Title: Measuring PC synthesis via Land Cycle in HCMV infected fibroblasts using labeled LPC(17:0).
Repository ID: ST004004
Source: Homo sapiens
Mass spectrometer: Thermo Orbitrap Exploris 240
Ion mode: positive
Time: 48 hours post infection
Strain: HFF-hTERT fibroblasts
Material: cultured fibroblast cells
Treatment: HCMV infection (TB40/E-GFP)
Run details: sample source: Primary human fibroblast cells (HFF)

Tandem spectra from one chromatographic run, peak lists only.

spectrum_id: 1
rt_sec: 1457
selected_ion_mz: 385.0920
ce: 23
data:
  96.9604: 18
  225.7567: 16
  311.3752: 14
  317.2049: 16
  385.0919: 100

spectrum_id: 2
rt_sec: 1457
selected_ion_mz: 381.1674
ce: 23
data:
  62.0140: 7
  93.0960: 7
  119.1159: 7
  187.0415: 7
  217.9553: 8
  275.2179: 7
  381.1674: 100

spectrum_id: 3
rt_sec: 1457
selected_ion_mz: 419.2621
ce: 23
data:
  101.0077: 75
  120.0817: 85
  153.9951: 77
  154.0801: 82
  269.0406: 86
  350.8921: 100

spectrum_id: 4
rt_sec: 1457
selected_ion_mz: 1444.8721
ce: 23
data:
  152.5922: 88
  166.7364: 95
  419.2802: 93
  1243.0785: 100

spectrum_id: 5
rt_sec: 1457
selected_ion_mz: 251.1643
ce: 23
data:
  135.0803: 53
  251.1645: 100

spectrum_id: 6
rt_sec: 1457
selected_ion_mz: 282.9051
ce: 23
data:
  77.9164: 84
  91.0617: 100
  114.1139: 89

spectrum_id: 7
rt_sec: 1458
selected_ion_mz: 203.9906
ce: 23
data:
  62.0568: 11
  82.9305: 11
  120.9979: 13
  188.9592: 10
  203.9908: 100

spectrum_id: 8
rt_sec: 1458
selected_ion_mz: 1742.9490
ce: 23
data:
  166.2578: 63
  182.4530: 61
  202.3095: 71
  303.0615: 69
  839.3986: 72
  1283.2047: 87
  1512.4037: 80
  1535.8573: 81
  1591.0161: 100
  1691.0842: 74

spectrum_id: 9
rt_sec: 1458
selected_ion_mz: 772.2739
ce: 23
data:
  90.9814: 56
  107.9668: 84
  110.0193: 67
  114.0875: 54
  186.0694: 76
  261.9088: 61
  281.0828: 61
  371.1178: 58
  407.1933: 57
  759.6661: 100
  761.1542: 73

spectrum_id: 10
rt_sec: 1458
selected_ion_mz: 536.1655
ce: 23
data:
  69.9414: 19
  77.0032: 19
  104.9351: 19
  126.0334: 17
  281.0523: 38
  299.0618: 100
  380.9507: 20
  415.0370: 29

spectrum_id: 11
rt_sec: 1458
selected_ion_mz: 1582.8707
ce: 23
data:
  150.7512: 67
  183.4352: 71
  193.8997: 80
  194.1377: 75
  228.9341: 70
  239.8934: 71
  259.7513: 67
  274.3052: 78
  282.0960: 78
  965.3262: 82
  1180.2111: 100

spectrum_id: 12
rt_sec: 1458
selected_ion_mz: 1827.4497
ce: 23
data:
  226.0464: 88
  275.2512: 82
  295.5217: 87
  789.3371: 81
  993.2563: 92
  1091.6808: 89
  1324.1293: 96
  1593.7074: 100

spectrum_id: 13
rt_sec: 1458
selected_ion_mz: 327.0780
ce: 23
data:
  69.0642: 43
  70.9256: 38
  94.9406: 40
  124.8365: 35
  156.1819: 34
  200.1078: 37
  210.0635: 33
  242.2434: 38
  310.7886: 34
  327.0787: 100

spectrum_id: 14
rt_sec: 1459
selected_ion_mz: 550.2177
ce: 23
data:
  135.9027: 100
  212.7967: 78
  314.7154: 89
  353.9077: 93

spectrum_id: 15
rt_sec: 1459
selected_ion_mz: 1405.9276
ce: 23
data:
  181.1943: 81
  356.2039: 77
  432.2622: 85
  674.4003: 83
  938.5116: 83
  1378.8401: 100

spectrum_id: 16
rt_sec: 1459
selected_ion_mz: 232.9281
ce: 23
data:
  54.8927: 55
  95.9331: 52
  193.2006: 52
  232.9284: 100

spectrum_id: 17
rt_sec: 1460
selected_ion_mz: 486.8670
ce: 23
data:
  57.0448: 90
  59.0687: 97
  89.0205: 92
  102.0271: 97
  112.9050: 87
  123.0326: 100
  140.0581: 85
  178.1613: 81
  207.9106: 81
  410.8345: 88
  428.2300: 85

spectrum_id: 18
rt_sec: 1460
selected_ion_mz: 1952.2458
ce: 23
data:
  231.8395: 82
  251.9804: 81
  255.6995: 81
  299.3403: 100
  378.1133: 89
  584.9204: 73
  1567.0508: 92
  1597.1479: 87

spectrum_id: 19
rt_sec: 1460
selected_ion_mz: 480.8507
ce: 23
data:
  74.0241: 85
  87.9519: 100
  106.8526: 83
  138.0556: 81
  158.9955: 76

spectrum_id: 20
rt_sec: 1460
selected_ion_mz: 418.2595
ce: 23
data:
  56.6982: 86
  57.3963: 100
  94.2491: 88
  102.2913: 81
  160.2715: 87
  171.3652: 92
  199.3763: 94
  233.5154: 92
  250.2854: 92
  355.9718: 94

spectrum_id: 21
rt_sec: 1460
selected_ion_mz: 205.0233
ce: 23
data:
  86.1102: 16
  153.1246: 14
  157.1969: 13
  205.0231: 100

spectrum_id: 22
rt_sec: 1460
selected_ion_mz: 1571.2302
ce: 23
data:
  201.0047: 81
  417.2208: 90
  672.8572: 81
  678.4235: 83
  727.5675: 84
  1378.8551: 100

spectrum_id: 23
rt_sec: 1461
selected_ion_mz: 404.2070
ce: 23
data:
  76.8336: 80
  98.5746: 81
  102.5682: 86
  103.1630: 95
  104.3657: 87
  112.2087: 84
  117.7828: 90
  143.4728: 81
  181.4821: 100
  243.5825: 92
  286.8353: 92

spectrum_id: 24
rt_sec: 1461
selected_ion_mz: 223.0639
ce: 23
data:
  51.0661: 14
  63.0421: 12
  75.0131: 14
  103.9260: 14
  202.9314: 14
  223.0638: 100

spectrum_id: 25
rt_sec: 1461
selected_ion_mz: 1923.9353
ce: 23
data:
  362.9702: 76
  452.5417: 89
  565.7516: 100
  606.1358: 74
  738.8409: 82
  784.2003: 90
  810.0301: 86
  930.2824: 82
  1275.3113: 88
  1749.9474: 97

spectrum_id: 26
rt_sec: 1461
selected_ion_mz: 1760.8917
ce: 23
data:
  165.3260: 90
  380.4142: 100
  504.9212: 98
  685.7499: 97
  721.8074: 95
  784.2098: 94
  1705.1027: 98

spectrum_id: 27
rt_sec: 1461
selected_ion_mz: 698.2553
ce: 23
data:
  95.9837: 54
  221.0855: 55
  239.0938: 61
  295.1039: 100
  369.1222: 52
  432.4893: 47

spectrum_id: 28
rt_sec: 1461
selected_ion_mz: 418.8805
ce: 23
data:
  68.0947: 90
  70.0943: 93
  85.1187: 88
  119.9672: 88
  122.9116: 94
  175.8326: 83
  348.3569: 86
  350.8898: 100
  377.4217: 92

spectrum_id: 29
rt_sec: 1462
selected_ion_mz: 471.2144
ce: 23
data:
  273.7790: 21
  406.1735: 23
  413.4573: 22
  471.2159: 100

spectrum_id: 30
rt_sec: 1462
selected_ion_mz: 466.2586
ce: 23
data:
  52.5236: 91
  54.9394: 84
  71.9944: 82
  75.2660: 100
  75.6127: 89
  103.6371: 86
  236.6587: 91
  246.3912: 91
  372.8009: 98
